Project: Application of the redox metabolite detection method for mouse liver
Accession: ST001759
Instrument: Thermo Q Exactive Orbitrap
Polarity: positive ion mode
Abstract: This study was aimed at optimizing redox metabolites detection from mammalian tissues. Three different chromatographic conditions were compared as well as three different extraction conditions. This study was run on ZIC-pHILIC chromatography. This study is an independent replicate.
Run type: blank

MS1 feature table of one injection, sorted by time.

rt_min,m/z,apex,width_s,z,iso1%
4.14,105.954,2.5e4,20,-,-
4.14,211.133,2.4e4,30,-,-
4.14,315.253,2.2e4,23,-,-
4.14,241.216,2.2e4,14,-,-
4.16,326.147,3.0e4,81,-,-
4.16,163.112,2.1e4,17,-,-
4.16,319.079,2.1e4,18,-,-
4.19,74.097,2.7e4,8,-,-
4.21,187.133,2.9e4,29,-,-
4.21,836.766,2.2e4,29,-,-
4.21,445.120,2.0e4,26,-,-
4.24,476.322,3.0e4,33,-,-
4.24,187.097,2.4e4,12,-,-
4.24,139.988,2.1e4,21,-,-
4.26,156.077,2.5e4,20,-,-
4.26,151.075,2.1e4,21,-,-
4.26,191.111,2.0e4,18,-,-
4.29,267.172,3.0e4,91,-,-
4.29,820.737,2.9e4,72,-,-
4.29,173.118,2.8e4,24,-,-
4.29,166.086,2.1e4,12,-,-
4.29,130.050,1.9e4,12,-,-
4.32,510.311,2.7e4,50,-,-
4.32,410.186,2.5e4,11,-,-
4.32,180.102,2.5e4,56,-,-
4.32,182.009,2.1e4,9,-,-
4.34,352.306,3.0e4,33,-,-
4.34,250.051,2.9e4,24,-,-
4.34,341.397,2.9e4,9,-,-
4.34,546.463,2.9e4,26,-,-
4.34,199.133,2.5e4,9,-,-
4.34,376.306,2.5e4,18,-,-
4.34,288.253,2.4e4,17,-,-
4.34,264.253,2.3e4,15,-,-
4.34,136.062,2.2e4,20,-,-
4.34,875.786,2.0e4,17,-,-
4.37,118.069,2.9e4,100,-,-
4.37,405.300,2.7e4,42,-,-
4.39,808.737,2.3e4,91,-,-
4.39,196.118,2.2e4,11,-,-
